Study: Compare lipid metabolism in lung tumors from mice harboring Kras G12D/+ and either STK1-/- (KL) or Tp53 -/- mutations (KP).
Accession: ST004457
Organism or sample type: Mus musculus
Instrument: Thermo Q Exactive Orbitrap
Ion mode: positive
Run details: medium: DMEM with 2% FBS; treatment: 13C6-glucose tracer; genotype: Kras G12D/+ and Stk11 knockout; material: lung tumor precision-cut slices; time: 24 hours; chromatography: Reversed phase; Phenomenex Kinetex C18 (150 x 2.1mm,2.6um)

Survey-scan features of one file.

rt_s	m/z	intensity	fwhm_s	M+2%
839	626.572	1.6e6	6	-
839	660.629	1.6e6	6	-
839	642.618	1.2e6	5	-
839	784.623	1.2e6	5	-
840	631.603	8.7e6	6	12
841	681.619	4.2e6	6	-
841	849.813	1.9e6	9	52
841	591.535	1.5e6	8	-
841	848.811	1.4e6	8	-
841	830.719	1.2e6	8	-
842	829.746	7.9e6	9	-
842	840.787	1.4e6	11	-
842	1618.391	1.1e6	4	-
842	833.759	1.1e7	8	80
842	831.753	9.9e6	9	-
842	837.773	5.6e6	9	45
842	1652.376	1.7e6	6	109
842	895.697	1.3e6	11	-
842	1642.387	1.2e6	6	-
843	827.739	5.5e6	9	-
843	853.655	3.9e6	9	-
843	835.175	1.5e6	4	-
843	1645.445	1.4e6	5	82
844	825.734	4.0e6	13	-
844	843.792	2.7e6	7	107
844	847.806	2.6e6	7	-
844	841.785	1.8e6	8	-
844	718.641	1.6e6	21	-
844	1549.263	1.2e6	8	-
844	832.756	6.4e6	8	-
844	683.584	1.3e6	12	77
845	830.750	5.4e6	8	-
845	622.578	1.7e6	6	-
845	839.688	6.4e6	11	-
845	854.658	2.3e6	8	-
845	1658.416	1.6e6	5	-
845	1648.455	1.4e6	5	-
846	717.638	5.2e6	19	-
846	1641.885	1.1e6	6	-
847	1004.790	3.4e6	6	-
847	1656.410	2.4e6	6	-
847	1246.032	1.2e6	4	-
847	681.577	1.1e6	6	-
848	863.697	2.4e6	8	-
848	618.650	2.0e6	4	-
848	636.629	1.9e6	6	-
848	658.577	1.6e6	6	44
848	1244.220	1.4e6	4	49
848	1459.290	1.4e6	3	-
848	716.634	9.5e6	19	-
848	608.616	6.2e6	6	27
848	626.627	5.9e6	5	29
848	640.674	1.9e6	6	63
848	880.679	1.4e6	9	-
848	624.670	1.4e6	5	-
848	616.644	1.1e6	4	-
848	634.653	1.1e6	5	-
849	890.723	2.6e6	10	-
849	644.595	5.6e6	5	9
849	620.657	2.0e6	6	100
849	586.592	1.9e6	6	-
849	580.603	1.3e6	5	-
849	834.637	1.2e6	5	-
850	569.582	2.0e6	6	-
850	907.260	1.3e6	6	57
850	553.578	1.2e6	6	-
850	664.588	8.4e6	6	-
850	551.571	2.3e6	5	-
850	565.568	2.2e6	6	-
850	688.588	1.9e6	6	-
850	677.655	1.4e6	5	-
850	951.742	1.2e6	7	-
851	539.531	4.5e6	6	-
851	647.561	2.4e6	4	-
851	654.666	2.2e6	6	-
851	636.658	2.1e6	7	-
851	1270.236	3.1e6	5	44
851	1292.219	2.3e6	4	41
851	876.684	2.2e6	9	-
851	906.260	1.4e6	6	-
851	1303.296	1.2e6	6	-
851	1078.805	1.1e6	5	-
852	575.502	4.0e6	7	-
852	819.668	2.7e6	10	52
852	587.540	1.3e6	8	-
852	553.519	1.1e7	6	-
852	622.578	5.7e6	7	-
852	606.554	2.0e6	8	-
852	658.662	1.7e6	5	-
852	642.659	1.6e6	6	-
853	654.649	3.9e6	6	-
853	828.684	3.9e6	12	-
853	1321.243	2.9e6	6	-
853	662.677	2.4e6	6	85
853	646.673	1.7e6	5	-
853	902.701	1.6e6	7	-
853	1553.381	1.5e6	7	83
853	810.639	1.4e6	9	-
853	1575.365	1.3e6	10	-
853	1304.301	1.2e6	5	-
